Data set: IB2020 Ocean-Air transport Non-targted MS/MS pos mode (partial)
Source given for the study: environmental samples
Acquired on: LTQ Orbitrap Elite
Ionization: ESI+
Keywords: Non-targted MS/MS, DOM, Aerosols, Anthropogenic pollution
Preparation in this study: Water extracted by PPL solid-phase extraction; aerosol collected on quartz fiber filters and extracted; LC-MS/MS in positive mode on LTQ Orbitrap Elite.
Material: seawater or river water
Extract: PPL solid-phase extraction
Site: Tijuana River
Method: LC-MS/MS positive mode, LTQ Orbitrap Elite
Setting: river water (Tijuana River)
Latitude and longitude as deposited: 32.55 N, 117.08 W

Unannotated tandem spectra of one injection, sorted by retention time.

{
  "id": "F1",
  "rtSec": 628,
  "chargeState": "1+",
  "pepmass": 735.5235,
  "mzs": [735.520],
  "intensities": [100]
}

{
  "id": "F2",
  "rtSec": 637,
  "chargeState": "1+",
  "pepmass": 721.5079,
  "mzs": [721.505],
  "intensities": [100]
}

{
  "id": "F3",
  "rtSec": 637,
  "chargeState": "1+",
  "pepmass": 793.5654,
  "mzs": [793.562, 793.745, 793.686],
  "intensities": [100, 4, 4]
}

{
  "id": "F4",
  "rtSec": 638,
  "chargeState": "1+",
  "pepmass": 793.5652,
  "mzs": [793.562],
  "intensities": [100]
}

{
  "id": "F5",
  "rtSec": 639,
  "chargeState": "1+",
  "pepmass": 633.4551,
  "mzs": [633.452],
  "intensities": [100]
}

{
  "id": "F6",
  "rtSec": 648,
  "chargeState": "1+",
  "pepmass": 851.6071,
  "mzs": [851.603, 851.807],
  "intensities": [100, 3]
}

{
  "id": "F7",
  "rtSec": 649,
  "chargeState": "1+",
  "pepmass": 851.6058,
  "mzs": [851.603, 851.740, 851.808],
  "intensities": [100, 5, 4]
}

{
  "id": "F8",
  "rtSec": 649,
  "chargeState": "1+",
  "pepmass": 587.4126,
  "mzs": [587.410, 587.526],
  "intensities": [100, 3]
}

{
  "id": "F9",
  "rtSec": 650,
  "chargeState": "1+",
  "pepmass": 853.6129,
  "mzs": [851.602, 853.608],
  "intensities": [100, 95]
}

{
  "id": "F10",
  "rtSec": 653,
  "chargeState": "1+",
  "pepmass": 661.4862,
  "mzs": [661.483],
  "intensities": [100]
}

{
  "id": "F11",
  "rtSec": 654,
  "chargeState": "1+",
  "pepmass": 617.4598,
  "mzs": [617.457],
  "intensities": [100]
}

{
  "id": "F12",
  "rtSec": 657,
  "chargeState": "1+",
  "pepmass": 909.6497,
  "mzs": [909.645, 909.798, 909.870],
  "intensities": [100, 4, 4]
}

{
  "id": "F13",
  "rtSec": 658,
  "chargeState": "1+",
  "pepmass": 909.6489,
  "mzs": [909.645, 909.796, 909.870],
  "intensities": [100, 5, 4]
}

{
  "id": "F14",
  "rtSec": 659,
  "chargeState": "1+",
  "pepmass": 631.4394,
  "mzs": [631.436],
  "intensities": [100]
}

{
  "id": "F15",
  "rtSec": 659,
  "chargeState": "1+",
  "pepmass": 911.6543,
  "mzs": [909.644, 911.650, 909.796],
  "intensities": [100, 80, 5]
}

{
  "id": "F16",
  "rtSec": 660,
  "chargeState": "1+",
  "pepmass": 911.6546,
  "mzs": [909.644, 911.650],
  "intensities": [100, 79]
}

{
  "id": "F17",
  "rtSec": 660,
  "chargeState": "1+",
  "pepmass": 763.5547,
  "mzs": [763.551],
  "intensities": [100]
}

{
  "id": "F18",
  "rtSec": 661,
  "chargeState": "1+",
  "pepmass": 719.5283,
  "mzs": [719.525, 719.635, 719.682],
  "intensities": [100, 3, 3]
}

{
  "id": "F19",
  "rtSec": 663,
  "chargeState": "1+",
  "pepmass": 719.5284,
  "mzs": [719.525],
  "intensities": [100]
}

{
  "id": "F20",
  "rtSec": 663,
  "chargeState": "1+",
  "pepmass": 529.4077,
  "mzs": [529.405, 528.387],
  "intensities": [100, 1]
}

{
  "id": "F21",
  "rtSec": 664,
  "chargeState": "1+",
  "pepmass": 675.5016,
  "mzs": [675.499],
  "intensities": [100]
}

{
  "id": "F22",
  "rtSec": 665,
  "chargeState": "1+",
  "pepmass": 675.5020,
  "mzs": [675.499],
  "intensities": [100]
}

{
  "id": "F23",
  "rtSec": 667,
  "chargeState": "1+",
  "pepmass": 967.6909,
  "mzs": [967.686, 967.852, 967.932],
  "intensities": [100, 5, 4]
}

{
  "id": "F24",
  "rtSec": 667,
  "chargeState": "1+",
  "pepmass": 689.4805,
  "mzs": [689.477, 438.324, 596.019, 418.259, 542.404],
  "intensities": [100, 1, 1, 1, 1]
}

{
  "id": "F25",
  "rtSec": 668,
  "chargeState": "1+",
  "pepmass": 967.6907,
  "mzs": [967.686, 967.932, 967.858],
  "intensities": [100, 4, 3]
}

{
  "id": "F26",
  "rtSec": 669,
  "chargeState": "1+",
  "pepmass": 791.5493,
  "mzs": [791.545],
  "intensities": [100]
}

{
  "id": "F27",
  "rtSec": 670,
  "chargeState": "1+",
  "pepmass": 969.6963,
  "mzs": [967.686, 969.692],
  "intensities": [100, 68]
}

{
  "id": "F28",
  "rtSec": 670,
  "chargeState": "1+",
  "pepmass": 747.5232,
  "mzs": [747.520, 747.635, 747.686],
  "intensities": [100, 4, 3]
}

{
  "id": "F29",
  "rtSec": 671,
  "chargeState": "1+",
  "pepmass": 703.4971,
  "mzs": [703.494, 703.646],
  "intensities": [100, 3]
}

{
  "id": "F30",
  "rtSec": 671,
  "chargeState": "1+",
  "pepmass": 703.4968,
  "mzs": [703.494, 703.598, 703.645],
  "intensities": [100, 3, 3]
}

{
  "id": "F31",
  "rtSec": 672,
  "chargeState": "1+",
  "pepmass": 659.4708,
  "mzs": [659.468, 309.278],
  "intensities": [100, 1]
}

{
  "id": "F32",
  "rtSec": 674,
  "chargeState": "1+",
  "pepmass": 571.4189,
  "mzs": [571.416],
  "intensities": [100]
}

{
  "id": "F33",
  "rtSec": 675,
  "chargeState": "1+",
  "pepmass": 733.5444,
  "mzs": [733.541],
  "intensities": [100]
}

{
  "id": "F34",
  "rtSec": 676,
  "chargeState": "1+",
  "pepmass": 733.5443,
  "mzs": [733.541, 733.656, 733.703],
  "intensities": [100, 3, 3]
}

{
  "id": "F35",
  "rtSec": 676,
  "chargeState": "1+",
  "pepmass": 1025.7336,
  "mzs": [1025.728, 1025.910, 1025.995],
  "intensities": [100, 4, 4]
}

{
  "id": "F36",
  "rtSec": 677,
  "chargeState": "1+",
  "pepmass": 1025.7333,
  "mzs": [1025.729, 1025.908, 1025.996],
  "intensities": [100, 6, 4]
}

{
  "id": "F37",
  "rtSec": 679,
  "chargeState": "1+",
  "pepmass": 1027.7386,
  "mzs": [1025.728, 1027.733, 1025.910],
  "intensities": [100, 68, 4]
}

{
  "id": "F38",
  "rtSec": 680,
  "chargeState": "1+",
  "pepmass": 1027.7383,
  "mzs": [1025.728, 1027.733, 1025.909],
  "intensities": [100, 65, 5]
}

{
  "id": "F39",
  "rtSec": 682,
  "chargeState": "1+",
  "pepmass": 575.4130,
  "mzs": [575.410, 574.434],
  "intensities": [100, 2]
}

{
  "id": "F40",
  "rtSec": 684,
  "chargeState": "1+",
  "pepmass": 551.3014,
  "mzs": [551.298, 523.306, 524.308, 522.297, 519.270],
  "intensities": [100, 4, 2, 1, 1]
}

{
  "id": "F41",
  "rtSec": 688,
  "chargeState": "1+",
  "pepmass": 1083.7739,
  "mzs": [1083.768, 143.160, 836.684, 787.638, 285.280, 236.989, 705.101],
  "intensities": [100, 1, 1, 1, 1, 1, 1]
}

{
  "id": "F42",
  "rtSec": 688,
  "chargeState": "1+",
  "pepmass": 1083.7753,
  "mzs": [1083.769, 1083.970, 1084.056],
  "intensities": [100, 4, 3]
}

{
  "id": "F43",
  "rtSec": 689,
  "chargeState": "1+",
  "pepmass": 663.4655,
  "mzs": [663.462, 309.277],
  "intensities": [100, 1]
}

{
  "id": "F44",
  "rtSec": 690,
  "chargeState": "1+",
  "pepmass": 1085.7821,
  "mzs": [1083.769, 1085.774],
  "intensities": [100, 71]
}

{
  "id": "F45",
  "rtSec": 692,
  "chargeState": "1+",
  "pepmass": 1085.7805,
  "mzs": [1083.769, 1085.775, 1083.970],
  "intensities": [100, 69, 4]
}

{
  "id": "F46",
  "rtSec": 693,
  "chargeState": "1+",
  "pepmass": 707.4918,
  "mzs": [707.488, 706.482],
  "intensities": [100, 4]
}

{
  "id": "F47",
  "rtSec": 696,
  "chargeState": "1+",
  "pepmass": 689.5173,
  "mzs": [689.514, 266.846],
  "intensities": [100, 1]
}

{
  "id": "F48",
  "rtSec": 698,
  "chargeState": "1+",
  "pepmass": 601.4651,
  "mzs": [601.463],
  "intensities": [100]
}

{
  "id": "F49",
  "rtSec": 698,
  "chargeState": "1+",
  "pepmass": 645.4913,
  "mzs": [645.489, 644.477],
  "intensities": [100, 5]
}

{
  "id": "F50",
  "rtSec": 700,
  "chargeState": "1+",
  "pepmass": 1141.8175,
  "mzs": [1141.811, 976.578, 53.969, 394.150, 171.104, 106.074, 100.969, 1051.368, 471.792, 520.038, 449.687],
  "intensities": [100, 1, 1, 1, 1, 1, 1, 1, 1, 1, 1]
}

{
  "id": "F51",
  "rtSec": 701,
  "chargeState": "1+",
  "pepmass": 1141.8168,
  "mzs": [1141.811, 1083.706, 537.469],
  "intensities": [100, 1, 1]
}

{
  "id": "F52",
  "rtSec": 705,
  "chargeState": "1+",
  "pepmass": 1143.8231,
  "mzs": [1141.809, 1143.816, 1142.023, 1142.123],
  "intensities": [100, 70, 5, 5]
}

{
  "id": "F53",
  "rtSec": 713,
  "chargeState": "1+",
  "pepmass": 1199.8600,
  "mzs": [1199.852, 471.126],
  "intensities": [100, 1]
}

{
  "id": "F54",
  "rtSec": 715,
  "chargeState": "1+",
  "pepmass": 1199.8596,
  "mzs": [1199.852, 453.872],
  "intensities": [100, 1]
}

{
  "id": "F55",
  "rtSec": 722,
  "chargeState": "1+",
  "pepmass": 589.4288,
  "mzs": [589.426, 589.543],
  "intensities": [100, 3]
}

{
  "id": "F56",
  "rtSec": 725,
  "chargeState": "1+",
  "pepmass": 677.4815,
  "mzs": [677.478, 677.577],
  "intensities": [100, 3]
}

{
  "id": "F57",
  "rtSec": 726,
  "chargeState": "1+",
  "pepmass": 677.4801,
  "mzs": [677.479],
  "intensities": [100]
}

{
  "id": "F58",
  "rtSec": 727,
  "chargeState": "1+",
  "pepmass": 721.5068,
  "mzs": [721.504, 721.662],
  "intensities": [100, 3]
}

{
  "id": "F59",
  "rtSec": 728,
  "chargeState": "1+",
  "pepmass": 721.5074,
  "mzs": [721.504, 721.662, 721.612],
  "intensities": [100, 4, 3]
}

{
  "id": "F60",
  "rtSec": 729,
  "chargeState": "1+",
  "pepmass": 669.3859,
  "mzs": [283.262, 311.293, 312.297, 284.266],
  "intensities": [100, 97, 59, 50]
}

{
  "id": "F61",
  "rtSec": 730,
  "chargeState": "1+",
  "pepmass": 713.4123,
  "mzs": [311.292, 283.263, 312.297],
  "intensities": [100, 88, 36]
}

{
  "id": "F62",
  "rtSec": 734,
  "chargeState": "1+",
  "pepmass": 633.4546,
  "mzs": [633.452, 632.440],
  "intensities": [100, 12]
}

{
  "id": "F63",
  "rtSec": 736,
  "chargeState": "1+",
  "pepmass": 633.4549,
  "mzs": [633.451, 632.439],
  "intensities": [100, 13]
}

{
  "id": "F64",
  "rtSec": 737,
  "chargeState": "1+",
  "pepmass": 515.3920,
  "mzs": [515.390],
  "intensities": [100]
}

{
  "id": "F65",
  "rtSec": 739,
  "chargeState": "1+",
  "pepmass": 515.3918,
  "mzs": [515.390],
  "intensities": [100]
}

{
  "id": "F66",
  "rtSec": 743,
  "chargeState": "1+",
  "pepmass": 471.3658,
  "mzs": [471.364],
  "intensities": [100]
}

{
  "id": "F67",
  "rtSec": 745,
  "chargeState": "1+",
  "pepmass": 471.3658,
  "mzs": [471.364],
  "intensities": [100]
}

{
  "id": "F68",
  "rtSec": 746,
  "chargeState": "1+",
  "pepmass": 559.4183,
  "mzs": [559.416],
  "intensities": [100]
}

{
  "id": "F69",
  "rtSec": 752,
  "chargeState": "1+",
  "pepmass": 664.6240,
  "mzs": [311.293, 309.278, 312.296, 310.281],
  "intensities": [100, 88, 6, 6]
}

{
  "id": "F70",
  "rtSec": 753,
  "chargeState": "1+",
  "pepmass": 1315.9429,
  "mzs": [1315.936, 252.895, 296.369, 738.533, 690.283, 185.790, 1045.919, 962.083, 116.881, 310.120, 313.909, 371.019, 407.960, 337.252],
  "intensities": [100, 5, 5, 5, 4, 4, 4, 4, 4, 4, 4, 4, 4, 4]
}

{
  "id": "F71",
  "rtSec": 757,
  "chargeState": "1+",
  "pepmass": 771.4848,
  "mzs": [567.294, 566.286],
  "intensities": [100, 37]
}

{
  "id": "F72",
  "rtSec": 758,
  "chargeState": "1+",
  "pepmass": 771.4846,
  "mzs": [567.294, 566.287],
  "intensities": [100, 37]
}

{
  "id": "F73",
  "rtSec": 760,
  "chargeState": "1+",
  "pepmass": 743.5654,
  "mzs": [743.561, 334.245, 333.237, 133.085, 236.150, 715.873],
  "intensities": [100, 1, 1, 1, 1, 1]
}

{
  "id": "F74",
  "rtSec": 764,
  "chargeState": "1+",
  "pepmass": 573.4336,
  "mzs": [573.432, 572.420],
  "intensities": [100, 2]
}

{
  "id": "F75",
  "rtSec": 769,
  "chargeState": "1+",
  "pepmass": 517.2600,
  "mzs": [517.258, 488.219, 264.268],
  "intensities": [100, 1, 1]
}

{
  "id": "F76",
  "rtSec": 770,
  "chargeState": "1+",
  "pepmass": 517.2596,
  "mzs": [517.258, 264.267, 488.218, 489.216, 503.235],
  "intensities": [100, 6, 1, 1, 1]
}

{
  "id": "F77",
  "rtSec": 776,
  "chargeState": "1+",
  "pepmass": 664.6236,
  "mzs": [311.293, 309.278, 378.260, 392.276, 310.281, 312.296, 379.262, 385.289, 646.489],
  "intensities": [100, 92, 71, 47, 12, 11, 5, 5, 5]
}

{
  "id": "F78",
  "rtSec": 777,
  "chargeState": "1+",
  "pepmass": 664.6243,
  "mzs": [311.293, 309.278, 392.276, 378.260, 312.298, 310.282, 393.280, 646.506, 379.264, 360.250],
  "intensities": [100, 84, 62, 62, 11, 9, 7, 6, 5, 4]
}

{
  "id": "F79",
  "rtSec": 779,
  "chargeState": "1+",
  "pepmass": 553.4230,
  "mzs": [553.428, 297.239, 295.223, 298.242, 297.183, 296.227],
  "intensities": [100, 12, 5, 3, 1, 1]
}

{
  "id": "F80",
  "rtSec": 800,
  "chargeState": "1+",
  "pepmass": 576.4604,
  "mzs": [576.465, 348.250, 334.234, 297.239, 349.252, 362.264, 270.242, 271.246, 295.223, 64.045, 383.276, 335.238],
  "intensities": [100, 20, 12, 6, 3, 2, 2, 2, 2, 1, 1, 1]
}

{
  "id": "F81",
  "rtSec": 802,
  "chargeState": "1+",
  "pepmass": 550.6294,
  "mzs": [550.626, 295.223, 268.234],
  "intensities": [100, 3, 1]
}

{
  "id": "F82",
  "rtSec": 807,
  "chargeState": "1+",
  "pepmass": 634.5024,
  "mzs": [634.507, 348.249, 362.265, 349.253, 363.268, 376.282],
  "intensities": [100, 48, 40, 10, 10, 2]
}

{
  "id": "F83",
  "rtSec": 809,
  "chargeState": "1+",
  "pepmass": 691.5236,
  "mzs": [691.519, 449.297, 450.300, 435.280, 436.284],
  "intensities": [100, 56, 17, 7, 2]
}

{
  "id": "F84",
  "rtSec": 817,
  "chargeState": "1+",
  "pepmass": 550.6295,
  "mzs": [550.626, 549.448, 549.283],
  "intensities": [100, 4, 1]
}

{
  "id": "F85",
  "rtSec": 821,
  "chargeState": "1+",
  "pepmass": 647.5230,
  "mzs": [647.526, 351.250, 352.253, 527.388, 362.266],
  "intensities": [100, 51, 20, 3, 2]
}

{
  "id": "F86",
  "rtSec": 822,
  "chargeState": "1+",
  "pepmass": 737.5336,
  "mzs": [333.239, 427.280, 367.401, 717.041, 135.157, 625.845, 403.928, 99.912, 601.323, 289.168, 86.993, 106.949, 66.033],
  "intensities": [100, 62, 20, 19, 18, 18, 18, 17, 17, 16, 16, 16, 14]
}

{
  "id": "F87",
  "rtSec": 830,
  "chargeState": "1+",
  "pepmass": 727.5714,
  "mzs": [727.566, 727.725],
  "intensities": [100, 3]
}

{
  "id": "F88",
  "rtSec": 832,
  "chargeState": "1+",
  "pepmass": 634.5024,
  "mzs": [634.500, 392.276, 393.279, 616.489],
  "intensities": [100, 42, 13, 2]
}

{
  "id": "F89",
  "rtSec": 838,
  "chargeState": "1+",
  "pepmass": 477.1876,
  "mzs": [449.164, 431.153, 454.169, 472.180, 411.127, 413.143, 395.131],
  "intensities": [100, 43, 16, 14, 13, 9, 6]
}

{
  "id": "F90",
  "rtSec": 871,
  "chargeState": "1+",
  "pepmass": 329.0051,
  "mzs": [98.984, 174.991, 116.994, 176.988, 140.010],
  "intensities": [100, 17, 10, 9, 4]
}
